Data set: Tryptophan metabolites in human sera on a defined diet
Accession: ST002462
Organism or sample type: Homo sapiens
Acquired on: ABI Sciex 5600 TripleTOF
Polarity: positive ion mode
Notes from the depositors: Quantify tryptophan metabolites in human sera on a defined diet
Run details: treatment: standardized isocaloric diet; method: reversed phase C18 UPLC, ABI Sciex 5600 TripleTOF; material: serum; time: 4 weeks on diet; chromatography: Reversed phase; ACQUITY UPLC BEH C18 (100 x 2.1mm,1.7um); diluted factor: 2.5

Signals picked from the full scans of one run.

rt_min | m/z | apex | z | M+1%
9.58 | 465.500 | 9.3e1 | - | -
9.58 | 145.063 | 9.1e1 | - | -
9.58 | 256.289 | 8.6e1 | - | -
9.58 | 104.078 | 8.1e1 | - | -
9.58 | 253.134 | 7.4e1 | - | -
9.58 | 115.950 | 7.0e1 | - | -
9.58 | 198.097 | 6.1e1 | - | -
9.58 | 143.048 | 6.0e1 | - | -
9.58 | 221.210 | 5.4e1 | - | -
9.58 | 81.943 | 5.2e1 | - | -
9.58 | 251.119 | 4.8e1 | - | -
9.58 | 105.963 | 4.8e1 | - | -
9.58 | 120.091 | 4.7e1 | - | -
9.62 | 253.169 | 4.2e2 | - | -
9.62 | 307.187 | 1.2e2 | - | -
9.62 | 119.100 | 9.0e1 | - | -
9.62 | 257.161 | 8.1e1 | - | -
9.62 | 167.933 | 7.4e1 | - | -
9.62 | 125.997 | 6.9e1 | - | -
9.62 | 59.053 | 4.1e1 | - | -
9.66 | 207.159 | 3.7e2 | - | -
9.66 | 139.087 | 3.6e2 | - | -
9.66 | 111.089 | 3.5e2 | - | -
9.66 | 155.121 | 3.1e2 | - | -
9.66 | 368.284 | 1.2e2 | - | -
9.66 | 135.957 | 8.0e1 | - | -
9.66 | 311.177 | 7.6e1 | - | -
9.66 | 235.119 | 6.6e1 | - | -
9.66 | 339.304 | 6.3e1 | - | -
9.70 | 355.146 | 4.1e2 | - | -
9.70 | 366.264 | 2.2e2 | - | -
9.70 | 265.170 | 2.0e2 | - | -
9.70 | 195.121 | 1.8e2 | - | -
9.70 | 348.257 | 1.4e2 | - | -
9.70 | 349.222 | 6.8e1 | - | -
9.70 | 310.149 | 6.7e1 | - | -
9.70 | 121.075 | 6.6e1 | - | -
9.70 | 85.001 | 6.5e1 | - | -
9.74 | 115.973 | 5.9e2 | - | -
9.74 | 335.165 | 5.4e2 | - | -
9.74 | 173.095 | 4.7e2 | - | -
9.74 | 128.963 | 4.6e2 | - | -
9.74 | 300.179 | 3.7e2 | - | -
9.74 | 341.130 | 3.1e2 | - | -
9.74 | 205.107 | 2.9e2 | - | -
9.74 | 171.095 | 2.9e2 | - | -
9.74 | 352.351 | 2.8e2 | - | -
9.74 | 319.252 | 2.6e2 | - | -
9.74 | 117.969 | 2.6e2 | - | -
9.74 | 141.103 | 2.4e2 | - | -
9.74 | 316.171 | 2.3e2 | - | -
9.74 | 145.968 | 2.2e2 | - | -
9.74 | 209.137 | 2.1e2 | - | -
9.74 | 356.154 | 2.1e2 | - | -
9.74 | 138.138 | 1.9e2 | - | -
9.74 | 227.153 | 1.8e2 | - | -
9.74 | 99.957 | 1.7e2 | - | -
9.74 | 155.018 | 1.6e2 | - | -
9.74 | 392.334 | 1.5e2 | - | -
9.74 | 161.028 | 1.4e2 | - | -
9.74 | 143.119 | 1.3e2 | - | -
9.74 | 199.189 | 1.3e2 | - | -
9.74 | 130.097 | 1.3e2 | - | -
9.74 | 125.975 | 1.2e2 | - | -
9.74 | 90.514 | 1.1e2 | - | -
9.74 | 291.189 | 9.4e1 | - | -
9.74 | 258.913 | 8.9e1 | - | -
9.74 | 133.942 | 8.5e1 | - | -
9.74 | 123.127 | 8.1e1 | - | -
9.74 | 101.950 | 7.4e1 | - | -
9.74 | 86.066 | 6.8e1 | - | -
9.74 | 127.085 | 6.2e1 | - | -
9.78 | 269.165 | 5.1e2 | - | -
9.78 | 263.153 | 3.4e2 | - | -
9.78 | 237.137 | 2.6e2 | - | -
9.78 | 277.135 | 1.7e2 | - | -
9.78 | 160.976 | 5.7e1 | - | -
9.81 | 122.107 | 6.0e2 | - | -
9.81 | 213.131 | 4.6e2 | - | -
9.81 | 208.965 | 3.6e2 | - | -
9.81 | 186.974 | 3.4e2 | - | -
9.81 | 251.154 | 2.5e2 | - | -
9.81 | 222.171 | 2.0e2 | - | -
9.81 | 151.125 | 1.9e2 | - | -
9.81 | 129.080 | 1.7e2 | - | -
9.81 | 123.069 | 1.6e2 | - | -
9.81 | 211.125 | 1.6e2 | - | -
9.81 | 292.256 | 1.6e2 | - | -
9.81 | 221.178 | 1.6e2 | - | -
9.81 | 147.130 | 1.4e2 | - | -
9.81 | 172.994 | 1.4e2 | - | -
9.81 | 169.138 | 1.4e2 | - | -
9.81 | 123.109 | 1.2e2 | - | -
9.81 | 367.339 | 1.1e2 | - | -
9.81 | 100.083 | 1.1e2 | - | -
9.81 | 102.099 | 1.0e2 | - | -
9.81 | 132.078 | 9.4e1 | - | -
9.81 | 163.125 | 9.0e1 | - | -
9.81 | 277.247 | 7.8e1 | - | -
9.85 | 217.127 | 5.5e2 | - | -
9.85 | 139.124 | 3.4e2 | - | -
9.85 | 311.219 | 3.2e2 | - | -
9.85 | 305.169 | 3.0e2 | - | -
9.85 | 389.296 | 2.6e2 | - | -
9.85 | 207.123 | 1.8e2 | - | -
9.85 | 309.203 | 1.7e2 | - | -
9.85 | 230.169 | 1.6e2 | - | -
9.85 | 370.396 | 1.2e2 | - | -
9.85 | 219.124 | 8.1e1 | - | -
9.85 | 140.000 | 6.9e1 | - | -
9.85 | 158.132 | 4.9e1 | - | -
9.89 | 187.076 | 3.7e2 | - | -
9.89 | 373.227 | 3.5e2 | - | -
9.89 | 179.124 | 2.1e2 | - | -
9.89 | 121.111 | 1.6e2 | - | -
9.89 | 182.980 | 1.1e2 | - | -
9.89 | 105.078 | 9.3e1 | - | -
9.93 | 281.168 | 1.9e2 | - | -
9.97 | 144.115 | 7.3e1 | - | -
10.01 | 97.109 | 4.5e2 | - | -
10.01 | 107.094 | 3.4e2 | - | -
10.01 | 56.052 | 2.7e2 | - | -
10.01 | 167.122 | 1.4e2 | - | -
10.01 | 209.101 | 1.3e2 | - | -
10.01 | 93.077 | 9.9e1 | - | -
10.01 | 399.246 | 8.3e1 | - | -
10.01 | 249.174 | 8.2e1 | - | -
10.01 | 68.998 | 7.6e1 | - | -
10.01 | 55.044 | 5.1e1 | - | -
10.01 | 98.068 | 4.2e1 | - | -
10.04 | 153.141 | 5.9e2 | - | -
10.04 | 239.151 | 5.3e2 | - | -
10.04 | 135.129 | 2.6e2 | - | -
10.04 | 221.138 | 2.0e2 | - | -
10.04 | 181.139 | 1.8e2 | - | -
10.12 | 299.171 | 3.7e2 | - | -
10.12 | 329.230 | 3.4e2 | - | -
10.12 | 236.964 | 2.8e2 | - | -
10.12 | 223.156 | 2.2e2 | - | -
10.12 | 149.108 | 1.8e2 | - | -
10.12 | 323.180 | 1.7e2 | - | -
10.12 | 455.374 | 1.6e2 | - | -
10.12 | 282.309 | 1.6e2 | - | -
10.12 | 84.051 | 1.5e2 | - | -
10.12 | 123.110 | 1.2e2 | - | -
10.12 | 94.072 | 1.1e2 | - | -
10.12 | 309.261 | 1.1e2 | - | -
10.12 | 84.951 | 8.5e1 | - | -
10.12 | 263.193 | 7.5e1 | - | -
10.16 | 84.003 | 1.7e2 | - | -
10.16 | 70.996 | 9.5e1 | - | -
10.20 | 155.095 | 7.9e1 | - | -
10.24 | 55.011 | 2.9e2 | - | -
10.24 | 85.947 | 8.0e1 | - | -
10.24 | 183.120 | 6.1e1 | - | -
10.27 | 124.975 | 6.2e2 | - | -
10.27 | 98.969 | 5.8e2 | - | -
10.27 | 373.262 | 5.8e2 | - | -
10.27 | 355.214 | 5.7e2 | - | -
10.27 | 220.204 | 5.2e2 | - | -
10.27 | 477.355 | 5.1e2 | - | -
10.27 | 149.037 | 5.1e2 | - | -
10.27 | 310.271 | 4.1e2 | - | -
10.27 | 114.101 | 4.1e2 | - | -
10.27 | 104.018 | 4.1e2 | - | -
10.27 | 190.953 | 3.7e2 | - | -
10.27 | 315.215 | 3.6e2 | - | -
10.27 | 156.982 | 3.4e2 | - | -
10.27 | 126.067 | 2.8e2 | - | -
10.27 | 193.141 | 2.8e2 | - | -
10.27 | 107.093 | 2.8e2 | - | -
10.27 | 187.114 | 2.7e2 | - | -
10.27 | 253.205 | 2.7e2 | - | -
10.27 | 383.335 | 2.6e2 | - | -
10.27 | 94.972 | 2.6e2 | - | -
10.27 | 145.062 | 2.4e2 | - | -
10.27 | 301.177 | 2.3e2 | - | -
10.27 | 127.051 | 2.3e2 | - | -
10.27 | 163.091 | 1.9e2 | - | -
10.27 | 324.254 | 1.8e2 | - | -
10.27 | 178.140 | 1.8e2 | - | -
10.27 | 137.144 | 1.6e2 | - | -
10.27 | 123.127 | 1.5e2 | - | -
10.27 | 203.073 | 1.4e2 | - | -
10.27 | 109.110 | 1.4e2 | - | -
10.27 | 193.104 | 1.4e2 | - | -
10.27 | 186.240 | 1.4e2 | - | -
10.27 | 97.072 | 1.3e2 | - | -
10.27 | 161.027 | 1.3e2 | - | -
10.31 | 273.199 | 6.2e2 | - | -
10.31 | 375.277 | 4.8e2 | - | -
10.31 | 179.126 | 1.8e2 | - | -
10.31 | 263.153 | 1.3e2 | - | -
10.31 | 53.847 | 9.3e1 | - | -
10.31 | 241.171 | 8.4e1 | - | -
10.31 | 56.015 | 5.5e1 | - | -
10.31 | 355.112 | 4.4e1 | - | -
10.35 | 276.263 | 3.3e2 | - | -
10.35 | 169.103 | 2.8e2 | - | -
10.35 | 86.102 | 1.0e2 | - | -
10.35 | 133.113 | 8.3e1 | - | -
10.39 | 129.065 | 4.8e2 | - | -
10.39 | 253.169 | 3.2e2 | - | -
10.39 | 219.197 | 2.7e2 | - | -
10.39 | 95.093 | 2.2e2 | - | -
10.39 | 308.253 | 1.8e2 | - | -
10.39 | 101.068 | 1.4e2 | - | -
10.39 | 342.318 | 1.2e2 | - | -
10.39 | 252.161 | 1.1e2 | - | -
10.39 | 111.053 | 1.0e2 | - | -
10.39 | 167.160 | 7.2e1 | - | -
10.39 | 93.077 | 4.6e1 | - | -
10.43 | 254.199 | 6.2e2 | - | -
10.43 | 161.148 | 3.9e2 | - | -
10.43 | 397.275 | 2.0e2 | - | -
10.43 | 239.262 | 1.6e2 | - | -
10.43 | 419.310 | 1.4e2 | - | -
10.43 | 241.131 | 1.4e2 | - | -
10.43 | 163.127 | 9.9e1 | - | -
10.43 | 141.104 | 6.9e1 | - | -
10.43 | 109.074 | 5.5e1 | - | -
10.47 | 265.172 | 6.4e2 | - | -
10.47 | 250.205 | 8.5e1 | - | -
10.50 | 251.191 | 1.7e2 | - | -
10.50 | 234.006 | 9.5e1 | - | -
10.54 | 225.134 | 2.7e2 | - | -
10.62 | 417.293 | 3.5e2 | - | -
10.62 | 413.315 | 3.1e2 | - | -
10.62 | 377.203 | 2.7e2 | - | -
10.62 | 341.134 | 2.2e2 | - | -
10.62 | 395.218 | 2.2e2 | - | -
10.62 | 315.168 | 1.4e2 | - | -
10.62 | 281.167 | 1.1e2 | - | -
10.62 | 363.116 | 1.0e2 | - | -
10.62 | 271.292 | 9.4e1 | - | -
10.66 | 334.272 | 6.0e2 | 1 | 36
10.66 | 321.204 | 5.3e2 | - | -
10.66 | 366.267 | 5.2e2 | 1 | 36
10.66 | 292.259 | 3.6e2 | - | -
10.66 | 364.251 | 2.8e2 | - | -
10.66 | 205.107 | 2.8e2 | - | -
10.66 | 328.284 | 2.1e2 | - | -
10.66 | 300.178 | 2.0e2 | - | -
10.66 | 240.220 | 1.9e2 | - | -
10.66 | 369.286 | 1.7e2 | - | -
10.66 | 281.203 | 1.6e2 | - | -
10.66 | 335.223 | 1.6e2 | - | -
10.66 | 140.106 | 1.4e2 | - | -
10.66 | 223.157 | 1.3e2 | - | -
10.66 | 395.376 | 1.3e2 | - | -
10.66 | 302.175 | 1.3e2 | - | -
10.66 | 326.269 | 1.2e2 | - | -
10.66 | 265.207 | 1.1e2 | - | -
10.66 | 188.074 | 1.1e2 | - | -
10.66 | 247.155 | 1.0e2 | - | -
10.66 | 223.117 | 9.7e1 | - | -
10.66 | 156.979 | 7.8e1 | - | -
10.66 | 314.181 | 7.7e1 | - | -
10.66 | 316.220 | 6.6e1 | - | -
10.66 | 144.079 | 6.0e1 | - | -
10.70 | 342.236 | 5.7e2 | - | -
10.70 | 405.257 | 5.1e2 | - | -
10.70 | 373.263 | 3.6e2 | - | -
10.70 | 339.303 | 3.1e2 | - | -
10.70 | 463.334 | 1.9e2 | - | -
10.70 | 338.237 | 1.6e2 | - | -
10.70 | 353.357 | 1.2e2 | - | -
10.70 | 225.282 | 1.2e2 | - | -
10.70 | 306.240 | 1.2e2 | - | -
10.70 | 295.275 | 9.0e1 | - | -
10.70 | 324.250 | 9.0e1 | - | -
10.73 | 354.300 | 5.1e2 | - | -
10.73 | 458.176 | 4.5e2 | - | -
10.73 | 305.193 | 3.6e2 | - | -
10.73 | 237.135 | 3.0e2 | - | -
10.73 | 269.165 | 2.8e2 | - | -
10.73 | 427.278 | 2.3e2 | - | -
10.73 | 346.300 | 2.3e2 | - | -
10.73 | 327.113 | 2.1e2 | - | -
10.73 | 117.969 | 1.9e2 | - | -
10.73 | 137.109 | 1.7e2 | - | -
10.73 | 253.206 | 1.4e2 | - | -
10.73 | 123.063 | 1.1e2 | - | -
10.77 | 261.138 | 5.2e2 | - | -
10.77 | 344.281 | 2.2e2 | - | -
10.77 | 371.358 | 1.9e2 | - | -
10.77 | 299.175 | 1.7e2 | - | -
10.81 | 383.248 | 5.5e2 | - | -
10.81 | 153.105 | 4.1e2 | - | -
10.81 | 107.094 | 3.2e2 | - | -
10.81 | 143.119 | 2.6e2 | - | -
10.81 | 321.199 | 1.8e2 | - | -
10.81 | 256.290 | 1.0e2 | - | -
10.85 | 353.235 | 6.4e2 | - | -
10.85 | 209.173 | 4.3e2 | - | -
10.85 | 249.180 | 3.6e2 | - | -
10.85 | 135.092 | 3.2e2 | - | -
10.85 | 183.155 | 2.8e2 | - | -
10.85 | 349.224 | 2.4e2 | - | -
10.85 | 195.157 | 2.4e2 | - | -
10.85 | 258.128 | 2.0e2 | - | -
10.85 | 282.313 | 1.3e2 | - | -
10.85 | 303.186 | 1.2e2 | - | -
10.85 | 81.076 | 1.2e2 | - | -
10.85 | 193.104 | 1.1e2 | - | -
10.89 | 371.277 | 1.2e2 | - | -
10.89 | 74.065 | 7.7e1 | - | -
10.93 | 149.107 | 2.8e2 | - | -
10.93 | 140.081 | 2.5e2 | - | -
10.93 | 153.068 | 2.5e2 | - | -
10.93 | 239.115 | 2.1e2 | - | -
10.93 | 141.971 | 1.5e2 | - | -
10.93 | 200.094 | 1.4e2 | - | -
10.93 | 126.066 | 1.3e2 | - | -
10.93 | 102.020 | 1.1e2 | - | -
10.93 | 132.016 | 8.7e1 | - | -
10.93 | 125.997 | 8.6e1 | - | -
10.93 | 102.099 | 7.7e1 | - | -
10.96 | 329.233 | 6.0e2 | - | -
10.96 | 217.129 | 5.4e2 | - | -
10.96 | 367.340 | 2.5e2 | - | -
10.96 | 277.244 | 1.4e2 | - | -
10.96 | 199.117 | 1.1e2 | - | -
10.96 | 311.217 | 9.7e1 | - | -
10.96 | 234.005 | 8.6e1 | - | -
10.96 | 151.125 | 8.2e1 | - | -
10.96 | 85.947 | 7.0e1 | - | -
10.96 | 140.000 | 6.0e1 | - | -
11.00 | 209.100 | 1.7e2 | - | -
11.00 | 97.974 | 1.5e2 | - | -
11.00 | 125.975 | 9.9e1 | - | -
11.04 | 315.215 | 6.4e2 | - | -
11.04 | 416.284 | 5.2e2 | - | -
11.04 | 227.152 | 4.9e2 | - | -
11.04 | 153.142 | 3.0e2 | - | -
11.04 | 249.137 | 2.3e2 | - | -
11.04 | 129.080 | 1.5e2 | - | -
11.04 | 213.132 | 1.3e2 | - | -
11.04 | 209.139 | 1.3e2 | - | -
11.04 | 163.127 | 1.2e2 | - | -
11.04 | 165.106 | 1.0e2 | - | -
11.04 | 377.199 | 1.0e2 | - | -
11.04 | 142.978 | 9.8e1 | - | -
11.04 | 370.298 | 7.2e1 | - | -
11.04 | 110.969 | 6.3e1 | - | -
11.12 | 324.215 | 3.7e2 | - | -
11.12 | 249.175 | 3.5e2 | - | -
11.12 | 404.286 | 3.5e2 | - | -
11.12 | 126.974 | 3.5e2 | - | -
11.12 | 108.089 | 3.0e2 | - | -
11.12 | 190.952 | 2.0e2 | - | -
11.12 | 69.998 | 2.0e2 | - | -
11.12 | 392.332 | 1.9e2 | - | -
11.12 | 365.240 | 1.6e2 | - | -
11.12 | 234.116 | 1.6e2 | - | -
11.12 | 293.168 | 1.5e2 | - | -
11.12 | 387.246 | 1.5e2 | - | -
11.12 | 236.963 | 1.2e2 | - | -
11.12 | 306.239 | 1.2e2 | - | -
11.12 | 281.204 | 1.2e2 | - | -
11.12 | 323.182 | 1.1e2 | - | -
11.12 | 94.072 | 8.2e1 | - | -
11.12 | 103.964 | 8.1e1 | - | -
11.12 | 145.967 | 7.9e1 | - | -
11.12 | 371.401 | 7.9e1 | - | -
11.12 | 342.135 | 7.8e1 | - | -
11.12 | 209.175 | 7.7e1 | - | -
11.12 | 116.984 | 7.4e1 | - | -
11.12 | 110.017 | 7.0e1 | - | -
11.12 | 131.978 | 6.7e1 | - | -
11.12 | 99.052 | 6.3e1 | - | -
11.12 | 191.124 | 5.9e1 | - | -
11.16 | 308.255 | 6.1e2 | - | -
11.16 | 292.259 | 5.9e2 | - | -
11.16 | 156.979 | 5.8e2 | 1 | 14
11.16 | 465.500 | 5.0e2 | - | -
11.16 | 293.204 | 5.0e2 | - | -
11.16 | 270.309 | 4.8e2 | - | -
11.16 | 118.096 | 4.4e2 | - | -
11.16 | 136.073 | 4.1e2 | - | -
11.16 | 173.096 | 3.4e2 | - | -
11.16 | 371.354 | 3.3e2 | - | -
11.16 | 194.136 | 3.2e2 | - | -
11.16 | 185.135 | 3.2e2 | - | -
11.16 | 157.137 | 2.9e2 | - | -
11.16 | 104.017 | 2.7e2 | - | -
11.16 | 179.162 | 2.3e2 | - | -
11.16 | 393.344 | 2.3e2 | - | -
11.16 | 143.972 | 2.1e2 | - | -
11.16 | 241.278 | 1.8e2 | - | -
11.16 | 208.965 | 1.8e2 | - | -
11.16 | 97.961 | 1.7e2 | - | -
11.16 | 95.094 | 1.7e2 | - | -
11.16 | 98.992 | 1.2e2 | - | -
11.16 | 123.127 | 9.6e1 | - | -
11.16 | 111.052 | 6.6e1 | - | -
11.19 | 311.180 | 3.2e2 | - | -
11.19 | 345.263 | 2.7e2 | - | -
11.19 | 136.124 | 1.9e2 | - | -
11.19 | 90.514 | 1.6e2 | - | -
